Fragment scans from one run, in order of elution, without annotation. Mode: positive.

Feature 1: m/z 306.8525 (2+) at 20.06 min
61.1031 43
84.0442 100
101.5114 42
107.6437 47
112.8638 41
130.0491 70
213.6234 46

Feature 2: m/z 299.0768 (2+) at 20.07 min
91.0571 2
227.0394 2
234.9597 2
267.0179 2
268.9954 4
283.0477 11
285.0273 20
301.0585 100

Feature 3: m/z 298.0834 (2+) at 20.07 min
73.0468 2
91.0572 2
226.0427 1
266.0192 1
267.9980 4
282.0508 10
283.0302 2
284.0304 18
300.0616 100

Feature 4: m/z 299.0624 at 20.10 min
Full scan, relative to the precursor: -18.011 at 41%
73.0466 12
91.0571 10
140.9624 7
174.1776 8
227.0401 13
246.7793 7
267.0162 9
268.9969 15
283.0478 54
285.0273 100

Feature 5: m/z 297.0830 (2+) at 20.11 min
73.0467 3
91.0572 3
225.0423 3
265.0187 1
266.9983 4
281.0500 10
283.0298 20
299.0609 100

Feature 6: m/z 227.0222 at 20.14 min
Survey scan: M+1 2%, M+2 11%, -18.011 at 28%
72.0000 67
89.0148 67
92.0577 70
172.9427 100
183.0418 70
190.9528 83
197.9655 78

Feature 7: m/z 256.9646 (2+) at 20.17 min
98.9752 100
116.9857 55
134.9965 21
172.9435 11
190.9537 11
214.9537 9
232.9642 19
250.9745 6
256.9639 24
274.9745 88

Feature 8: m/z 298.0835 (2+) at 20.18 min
73.0467 2
91.0570 3
226.0427 2
266.0193 2
267.9988 4
282.0507 9
283.0301 2
284.0302 17
300.0615 100

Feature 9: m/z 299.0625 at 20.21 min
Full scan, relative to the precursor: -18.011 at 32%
73.0467 11
91.0573 11
221.7740 9
227.0407 11
267.0170 11
268.9953 22
271.0030 7
283.0483 50
285.0273 100
299.0586 9

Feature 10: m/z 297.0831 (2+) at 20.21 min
73.0467 3
91.0572 3
225.0424 2
265.0188 2
266.9982 4
281.0501 10
283.0298 20
299.0610 100

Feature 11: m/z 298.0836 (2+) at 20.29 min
73.0467 2
91.0573 3
226.0422 2
266.0212 1
267.9992 3
282.0511 9
283.0292 1
284.0304 18
300.0616 100

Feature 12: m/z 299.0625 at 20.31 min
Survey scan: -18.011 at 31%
73.0466 16
91.0573 8
267.0164 9
268.9958 24
278.9215 7
283.0483 49
285.0274 100
299.0624 7

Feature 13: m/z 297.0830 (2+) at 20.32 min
73.0467 2
91.0572 3
225.0427 3
265.0184 2
266.9982 4
281.0501 10
283.0298 22
299.0610 100

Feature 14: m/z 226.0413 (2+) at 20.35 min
86.7881 2
91.0543 5
122.2102 2
149.5704 2
193.4963 2
193.9153 2
210.0293 2
226.0426 3
228.0401 100
230.0199 10

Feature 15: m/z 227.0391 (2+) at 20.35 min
54.6879 6
69.0700 9
77.5886 7
79.0136 6
112.2576 7
193.3910 6
210.1586 8
227.0386 10
229.0369 100
231.0177 15

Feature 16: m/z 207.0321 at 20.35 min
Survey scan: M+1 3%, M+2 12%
132.9270 11
133.0137 13
176.0735 11
192.9805 18
207.0309 100

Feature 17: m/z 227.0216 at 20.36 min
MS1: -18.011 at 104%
69.0699 77
93.0705 100
156.0882 85

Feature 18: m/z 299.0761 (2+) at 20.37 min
91.0571 2
267.0175 2
268.9957 3
283.0483 10
285.0269 18
301.0586 100

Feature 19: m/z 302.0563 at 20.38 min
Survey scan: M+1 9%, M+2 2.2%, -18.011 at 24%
71.0052 83
81.0290 100
88.9999 87
110.1134 81
115.0688 82
195.1396 83
228.8234 87

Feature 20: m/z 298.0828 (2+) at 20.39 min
73.0467 2
91.0572 2
226.0421 2
266.0184 2
267.9987 3
282.0504 8
283.0305 1
284.0302 19
300.0615 100

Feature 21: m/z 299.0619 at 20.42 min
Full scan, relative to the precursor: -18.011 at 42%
60.0925 8
73.0469 12
77.8856 7
96.9815 7
227.0392 10
267.0154 10
268.9970 24
283.0486 55
285.0278 100

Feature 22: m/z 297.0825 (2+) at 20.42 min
73.0466 3
91.0571 3
225.0424 3
265.0193 2
266.9985 3
281.0501 11
283.0298 18
299.0610 100

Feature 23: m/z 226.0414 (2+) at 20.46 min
91.0540 2
109.8597 1
210.0295 3
226.0418 3
228.0403 100
229.0181 2
230.0196 11
237.0214 1

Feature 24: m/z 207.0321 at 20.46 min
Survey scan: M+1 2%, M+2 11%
75.0262 7
101.1090 8
176.9848 11
191.0005 15
192.9801 15
207.0311 100

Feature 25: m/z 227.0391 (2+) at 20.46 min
53.8855 3
100.6642 4
123.7652 4
131.6702 4
148.1848 4
189.5886 4
213.8724 5
227.0382 8
229.0366 100
231.0174 10

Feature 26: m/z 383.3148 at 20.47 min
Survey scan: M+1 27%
57.0701 71
67.0543 14
71.0853 91
81.0698 65
85.1011 74
95.0855 100
109.1012 13
129.1410 16
155.1427 47
373.0462 13

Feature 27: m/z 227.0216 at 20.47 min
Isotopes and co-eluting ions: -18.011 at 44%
56.4732 77
148.7085 81
150.7115 87
159.0715 84
171.2707 100
174.5759 86

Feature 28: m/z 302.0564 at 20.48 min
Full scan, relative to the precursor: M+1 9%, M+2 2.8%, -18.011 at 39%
53.8406 59
61.2703 64
68.7901 76
76.2873 91
115.3666 82
174.0790 100

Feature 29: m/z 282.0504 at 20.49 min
73.0466 15
74.0462 5
74.0500 3
91.0572 17
92.0561 2
226.0417 4
266.0184 17
266.9993 4
267.9991 51
282.0506 100

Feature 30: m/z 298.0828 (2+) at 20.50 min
73.0466 2
91.0572 2
226.0424 2
266.0187 1
267.9989 3
282.0505 9
283.0297 2
284.0302 18
300.0615 100

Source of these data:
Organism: Homo sapiens
MS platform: Thermo Q Exactive Orbitrap
Preparation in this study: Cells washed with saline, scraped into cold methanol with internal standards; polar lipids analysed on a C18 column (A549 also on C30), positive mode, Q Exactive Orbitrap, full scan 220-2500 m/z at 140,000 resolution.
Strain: A549
Method: reversed phase C18, positive mode
Material: lung cancer cells
Time: 24 hours
Genotype: wild type
Treatment: 13C3 serine tracer
Study: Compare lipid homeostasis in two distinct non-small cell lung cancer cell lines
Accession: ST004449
